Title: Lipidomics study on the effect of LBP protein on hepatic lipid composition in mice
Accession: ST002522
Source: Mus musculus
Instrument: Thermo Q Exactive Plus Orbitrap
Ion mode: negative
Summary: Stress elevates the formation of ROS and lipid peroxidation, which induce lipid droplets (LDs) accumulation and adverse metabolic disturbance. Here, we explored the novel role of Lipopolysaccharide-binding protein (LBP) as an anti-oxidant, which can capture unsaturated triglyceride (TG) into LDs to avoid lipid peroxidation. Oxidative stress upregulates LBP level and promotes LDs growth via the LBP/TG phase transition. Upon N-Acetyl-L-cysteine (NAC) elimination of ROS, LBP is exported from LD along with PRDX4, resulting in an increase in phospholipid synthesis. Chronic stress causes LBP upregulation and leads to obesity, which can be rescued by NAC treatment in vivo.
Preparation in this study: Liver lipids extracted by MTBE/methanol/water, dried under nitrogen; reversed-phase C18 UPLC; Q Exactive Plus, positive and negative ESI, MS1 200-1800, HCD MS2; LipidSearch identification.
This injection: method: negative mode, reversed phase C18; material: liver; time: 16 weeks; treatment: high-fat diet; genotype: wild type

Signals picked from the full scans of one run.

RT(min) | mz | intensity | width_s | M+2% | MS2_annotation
10.77 | 800.4940 | 5.3e5 | 7 | 33 |
10.77 | 888.4654 | 5.3e5 | 7 | 20 |
10.77 | 842.5278 | 4.8e5 | 7 | - |
10.80 | 750.5395 | 3.1e6 | 7 | 13 |
10.80 | 878.5089 | 2.2e6 | 7 | - |
10.80 | 584.5224 | 8.4e5 | 7 | - |
10.80 | 946.4961 | 6.8e5 | 8 | - |
10.80 | 666.4286 | 6.4e5 | 7 | - |
10.80 | 818.5278 | 4.6e5 | 6 | - |
10.82 | 868.6020 | 1.3e6 | 6 | 16 | PC 39:4, C47H86NO8P [M+HCOO]-
10.82 | 764.5767 | 6.5e5 | 7 | - |
10.87 | 790.5925 | 8.3e5 | 8 | 16 |
10.93 | 316.9456 | 6.8e5 | 30 | - |
10.93 | 384.9328 | 4.9e5 | 28 | - |
10.93 | 378.9158 | 4.8e5 | 30 | - |
10.96 | 780.5506 | 1.0e6 | 8 | - |
10.96 | 776.5531 | 6.8e5 | 18 | - | C45H80NO7P [M-H]-
10.96 | 840.6084 | 4.4e5 | 7 | 21 | C46H86NO7P [M+HCOO]-
10.98 | 752.5556 | 4.6e5 | 7 | - |
11.00 | 792.5505 | 7.6e6 | 6 | 14 |
11.00 | 860.5376 | 1.8e6 | 6 | 15 |
11.00 | 844.6025 | 1.3e6 | 7 | 16 | PC 37:2, C45H86NO8P [M+HCOO]-
11.00 | 928.5251 | 8.6e5 | 6 | 13 |
11.05 | 768.5504 | 9.2e6 | 6 | 13 |
11.05 | 836.5376 | 2.2e6 | 6 | 12 |
11.05 | 882.6182 | 1.7e6 | 7 | 18 |
11.05 | 904.5247 | 8.1e5 | 6 | 19 |
11.05 | 906.6179 | 7.6e5 | 7 | 20 | PC 42:6, C50H88NO8P [M+HCOO]-
11.10 | 767.5385 | 1.8e6 | 5 | - |
11.10 | 830.5876 | 1.7e6 | 5 | - | PC 36:2, C44H84NO8P [M+HCOO]-
11.10 | 856.6023 | 1.6e6 | 7 | 16 | PC 38:3, C46H86NO8P [M+HCOO]-
11.10 | 854.5870 | 1.1e6 | 5 | - | C47H85NO10P-
11.10 | 804.5718 | 1.1e6 | 5 | - |
11.10 | 885.5450 | 5.2e5 | 5 | - |
11.10 | 802.5558 | 4.6e5 | 5 | - |
11.10 | 826.5555 | 4.6e5 | 5 | - |
11.12 | 700.5248 | 6.1e5 | 7 | 10 | C39H76NO7P [M-H]-
11.14 | 750.5401 | 9.2e6 | 7 | 12 | C43H77NO7P-
11.14 | 780.5507 | 2.3e6 | 7 | 14 |
11.14 | 818.5276 | 2.0e6 | 7 | 16 |
